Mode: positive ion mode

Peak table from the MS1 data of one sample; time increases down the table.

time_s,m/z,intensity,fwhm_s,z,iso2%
1006,359.235,1.7e1,6,-,-
1006,870.776,1.7e1,10,-,-
1007,510.503,5.6e1,4,-,-
1007,642.586,5.3e1,9,-,-
1007,677.666,4.2e1,4,-,-
1007,429.318,2.5e1,4,-,-
1007,638.654,7.0e1,6,-,-
1007,443.328,4.5e1,4,-,-
1007,680.689,4.3e1,4,-,-
1007,654.588,4.0e1,3,-,-
1007,545.474,3.3e1,6,-,-
1008,601.533,6.0e1,13,-,-
1008,553.538,5.3e1,3,-,-
1008,661.628,4.6e1,6,-,-
1008,671.611,4.5e1,4,-,-
1008,669.605,3.4e1,3,-,-
1008,742.719,2.8e1,8,-,-
1008,530.472,2.6e1,5,-,-
1008,856.203,1.6e1,3,-,-
1008,105.957,1.4e1,5,-,-
1008,526.529,6.9e1,8,-,-
1008,666.671,6.8e1,8,-,-
1008,565.541,6.8e1,6,-,-
1008,674.642,6.3e1,4,-,-
1008,628.579,5.6e1,11,-,-
1008,521.482,4.2e1,6,-,-
1008,355.288,2.9e1,4,-,-
1008,667.579,2.8e1,5,-,-
1008,457.333,2.3e1,4,-,-
1009,682.628,4.3e1,5,-,-
1009,689.673,3.4e1,6,-,-
1009,735.735,3.3e1,5,-,-
1009,717.653,3.2e1,5,-,-
1009,626.649,3.2e1,4,-,-
1009,401.942,2.9e1,3,-,-
1009,557.473,2.4e1,5,-,-
1009,505.449,2.2e1,5,-,-
1009,111.019,1.7e1,7,-,-
1009,617.572,6.1e1,14,-,-
1009,560.512,5.8e1,7,-,-
1009,701.643,3.0e1,3,-,-
1009,543.454,2.2e1,7,-,-
1010,670.623,5.7e1,4,1,-
1010,520.479,5.2e1,4,-,-
1010,573.502,4.5e1,4,-,-
1010,523.492,4.2e1,7,-,-
1010,677.656,4.2e1,4,-,-
1010,728.679,3.4e1,4,-,-
1010,487.377,2.9e1,5,-,-
1010,741.707,2.3e1,6,-,-
1010,605.572,6.7e1,13,-,-
1010,549.513,5.7e1,7,-,-
1010,597.596,5.2e1,5,-,-
1010,443.331,4.8e1,7,-,-
1010,561.510,4.3e1,9,-,-
1010,699.647,3.2e1,10,-,-
1010,511.490,2.8e1,5,-,-
1010,693.703,2.7e1,6,-,-
1011,588.543,7.6e1,11,-,-
1011,621.604,6.9e1,3,-,-
1011,595.594,6.4e1,5,-,-
1011,647.623,6.0e1,5,-,-
1011,675.640,5.3e1,5,-,-
1011,643.588,4.8e1,9,-,-
1011,482.456,3.7e1,4,-,-
1011,730.720,3.6e1,5,-,-
1011,710.675,3.4e1,5,-,-
1011,711.649,2.6e1,4,-,-
1011,471.339,2.4e1,6,-,-
1011,480.455,2.2e1,5,-,-
1011,761.682,1.9e1,4,-,-
1011,686.429,1.7e1,4,-,-
1011,553.544,5.7e1,6,-,-
1011,508.482,5.2e1,21,-,-
1011,558.494,4.6e1,8,-,-
1011,684.624,4.5e1,7,-,-
1011,687.639,3.8e1,9,-,-
1011,718.705,3.7e1,4,-,-
1011,157.087,3.2e1,10,-,-
1011,555.567,3.0e1,3,-,-
1011,385.292,2.5e1,3,-,-
1011,798.780,1.2e1,3,-,-
1012,637.631,7.4e1,7,-,-
1012,577.541,6.5e1,34,-,-
1012,512.512,5.3e1,5,-,-
1012,684.639,4.5e1,10,-,-
1012,714.688,4.4e1,3,-,-
1012,573.515,3.9e1,5,-,-
1012,518.466,3.6e1,3,-,-
1012,703.661,3.2e1,3,-,-
1012,484.482,3.2e1,9,-,-
1012,611.513,2.7e1,5,-,-
1012,341.259,1.9e1,4,-,-
1012,499.390,1.5e1,18,-,-
1012,645.610,6.9e1,9,-,-
1012,692.701,6.7e1,3,-,-
1012,565.535,6.5e1,3,-,-
1012,673.634,5.6e1,12,-,-
1012,614.566,4.9e1,4,-,-
1012,583.595,4.4e1,6,-,-
1012,744.715,2.6e1,4,-,-
1012,500.506,2.5e1,4,-,-
1012,745.728,2.1e1,9,-,-
1012,497.479,1.9e1,5,-,-
1013,554.563,7.3e1,5,-,-
1013,510.499,7.2e1,8,-,-
1013,536.166,6.6e1,4,-,-
1013,539.524,5.3e1,13,-,-
1013,542.567,3.5e1,4,-,-
1013,716.710,3.4e1,4,-,-
1013,538.162,3.2e1,5,-,-
1013,541.542,2.9e1,5,-,-
1013,537.157,2.8e1,6,-,-
1013,519.456,2.6e1,12,-,-
1013,495.464,2.6e1,5,-,-
1013,304.966,2.3e1,5,-,-
1013,557.459,2.1e1,5,-,-
1013,506.469,3.4e1,5,-,-
1013,486.498,1.9e1,4,-,-
1014,591.552,6.8e1,8,-,-
1014,628.566,6.0e1,4,-,-
1014,406.327,5.6e1,5,-,-
1014,696.658,4.7e1,4,-,-
1014,711.663,2.8e1,4,-,-
1014,468.445,2.4e1,3,-,-
1014,170.095,1.9e1,9,-,-
1014,841.783,1.6e1,3,-,-
1014,362.927,7.4e1,14,-,-
1014,603.558,6.1e1,4,-,-
1014,611.625,4.1e1,10,-,-
1014,732.706,3.9e1,5,-,-
1014,639.541,2.9e1,6,-,-
1014,571.606,1.3e1,3,-,-
1015,690.674,7.5e1,13,-,-
1015,605.568,6.7e1,5,-,-
1015,685.626,3.7e1,10,-,-
1015,518.474,3.1e1,2,-,-
1015,533.484,3.0e1,5,-,-
1015,102.086,2.6e1,5,-,-
1015,530.844,2.3e1,7,-,-
1015,493.448,2.0e1,4,-,-
1015,499.508,1.9e1,9,-,-
1015,464.420,1.6e1,3,-,-
1015,617.563,5.7e1,3,-,-
1015,704.691,5.5e1,4,-,-
1015,655.584,4.3e1,6,-,-
1015,571.490,3.6e1,4,-,-
1015,313.238,2.1e1,4,-,-
1015,466.436,2.0e1,2,-,-
1015,102.130,1.4e1,3,-,-
1015,585.605,1.4e1,4,-,-
1016,647.615,6.8e1,3,-,-
1016,626.588,5.8e1,3,-,-
1016,563.530,5.7e1,9,-,-
1016,498.904,4.6e1,11,-,-
1016,147.937,1.9e1,5,-,-
1016,598.832,1.3e1,5,-,-
1016,688.659,7.5e1,13,-,-
1016,563.517,5.4e1,4,-,-
1016,546.491,5.2e1,8,-,-
1016,657.591,4.9e1,4,-,-
1016,643.584,4.6e1,4,-,-
1016,669.604,4.4e1,8,-,-
1016,547.494,4.4e1,7,-,-
1016,689.672,4.1e1,8,-,-
1016,558.493,3.9e1,5,-,-
1016,701.651,3.7e1,3,-,-
1016,571.477,3.4e1,6,-,-
1016,722.738,2.9e1,2,-,-
1016,715.689,2.8e1,6,-,-
1016,516.459,2.7e1,4,-,-
1016,441.321,2.3e1,5,-,-
1016,491.424,2.0e1,4,-,-
1016,136.022,1.9e1,6,-,-
1017,522.492,6.7e1,3,-,-
1017,706.710,5.4e1,9,-,-
1017,671.613,5.0e1,4,-,-
1017,634.878,4.1e1,10,-,-
1017,569.579,4.0e1,7,-,-
1017,770.817,3.6e1,5,-,-
1017,450.396,2.2e1,3,-,-
1017,673.625,5.4e1,4,-,-
1017,500.513,2.6e1,5,-,-
1017,326.871,2.5e1,7,-,-
1017,471.340,2.4e1,5,-,-
1017,149.928,1.5e1,3,-,-
1018,621.608,7.4e1,8,-,-
1018,649.640,6.0e1,6,-,-
1018,601.532,5.1e1,7,-,-
1018,741.858,2.6e1,5,-,-
1018,357.262,1.7e1,4,-,-
1019,482.472,3.9e1,5,-,-
1019,699.631,3.1e1,6,-,-
1019,758.732,3.1e1,5,-,-
1019,513.512,2.8e1,7,-,-
1019,468.445,2.5e1,3,-,-
1019,486.496,2.2e1,7,-,-
1019,515.364,2.2e1,4,-,-
1019,385.299,1.9e1,4,-,-
1019,341.273,4.0e1,4,-,-
